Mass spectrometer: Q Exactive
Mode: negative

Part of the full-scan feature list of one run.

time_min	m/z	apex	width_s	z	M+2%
18.99	583.777	4.6e4	6	-	-
18.99	342.884	4.3e4	17	-	-
18.99	856.682	1.4e5	6	-	-
18.99	82.975	1.3e5	11	-	-
18.99	750.715	1.2e5	8	-	-
18.99	709.741	1.0e5	6	-	-
18.99	962.644	8.9e4	6	-	-
18.99	689.745	8.6e4	6	1	-
18.99	284.899	7.6e4	12	-	-
18.99	636.761	7.5e4	7	1	-
18.99	220.945	6.5e4	11	-	-
18.99	697.732	6.0e4	6	1	-
18.99	603.773	5.2e4	8	1	-
18.99	326.910	4.9e4	14	-	-
18.99	469.825	4.3e4	8	-	-
19.01	684.742	3.9e4	7	-	-
19.02	117.929	2.3e5	24	-	-
19.02	644.748	1.4e5	6	1	12
19.02	363.861	1.0e5	8	-	-
19.02	578.775	1.0e5	9	-	-
19.02	180.933	9.1e4	17	-	-
19.02	766.690	8.6e4	8	-	-
19.02	872.655	8.2e4	8	-	-
19.02	611.762	5.3e4	6	1	-
19.02	391.844	5.0e4	6	-	-
19.02	664.744	4.9e4	6	1	-
19.02	758.702	4.4e4	6	-	-
19.04	472.809	2.4e5	9	1	18
19.04	538.780	1.8e5	8	1	16
19.04	424.830	1.1e5	8	1	-
19.04	652.735	4.9e4	6	1	-
19.04	672.730	4.7e4	5	1	-
19.04	477.812	4.2e4	6	1	-
19.04	599.751	4.2e4	6	1	-
19.04	591.764	3.9e4	5	-	-
19.05	660.722	1.0e5	6	1	23
19.05	371.848	7.5e4	6	1	-
19.05	888.629	6.5e4	6	-	-
19.05	619.749	4.9e4	6	1	-
19.05	705.718	4.7e4	6	-	-
19.07	554.757	1.3e5	8	-	-
19.07	594.749	7.9e4	8	-	-
19.07	668.708	4.7e4	6	1	-
19.07	676.698	8.8e4	6	1	25
19.07	782.663	7.3e4	8	-	-
19.07	610.725	5.6e4	8	-	-
19.07	627.736	4.9e4	5	1	-
19.07	635.723	4.8e4	4	1	-
19.07	615.727	4.7e4	5	1	-
19.07	156.953	4.2e4	25	-	-
19.07	904.602	4.0e4	6	-	-
19.10	448.791	4.1e5	10	1	17
19.10	262.878	2.4e5	15	-	-
19.10	488.783	2.0e5	9	1	21
19.10	570.730	1.5e5	9	-	-
19.10	440.804	8.6e4	8	1	-
19.10	368.843	8.6e4	10	-	-
19.10	304.870	7.7e4	15	-	-
19.10	798.636	6.1e4	8	-	-
19.10	548.747	6.0e4	11	-	-
19.10	532.773	4.5e4	8	-	-
19.10	920.575	3.9e4	6	-	-
19.12	504.757	1.3e5	12	1	36
19.12	692.672	8.8e4	7	1	31
19.12	588.702	3.7e4	12	-	-
19.12	200.942	7.6e4	25	-	-
19.12	708.645	6.5e4	8	-	-
19.12	456.777	6.1e4	8	1	-
19.12	814.611	5.4e4	8	-	-
19.12	626.699	4.4e4	8	-	-
19.12	116.955	3.9e4	9	-	-
19.15	382.819	4.6e5	13	1	19
19.15	464.765	3.1e5	14	1	31
19.15	161.958	2.2e5	22	-	-
19.15	140.940	1.7e5	25	-	-
19.15	586.704	1.3e5	10	1	-
19.15	830.584	4.7e4	9	-	-
19.15	639.688	3.8e4	5	-	-
19.15	952.525	3.7e4	8	-	-
19.17	344.824	1.6e5	15	-	-
19.17	520.731	1.1e5	16	1	43
19.17	564.723	6.7e4	14	-	-
19.17	180.953	7.8e4	25	-	-
19.17	222.892	5.5e4	19	-	-
19.17	846.560	4.2e4	12	-	-
19.19	602.678	9.2e4	19	-	-
19.20	724.618	5.8e4	12	-	-
19.20	98.949	4.8e4	8	-	-
19.22	398.793	3.6e5	18	-	-
19.23	400.791	1.1e5	17	-	-
19.23	420.801	7.5e4	19	-	-
19.23	442.783	5.8e4	12	-	-
19.23	620.652	4.7e4	25	-	-
19.23	114.980	4.3e4	29	-	-
19.23	604.676	4.3e4	15	-	-
19.25	336.818	3.3e5	19	1	26
19.25	480.739	2.9e5	31	1	31
19.25	320.844	2.1e5	15	-	-
19.25	360.798	2.1e5	22	1	12
19.25	119.002	2.0e5	29	-	-
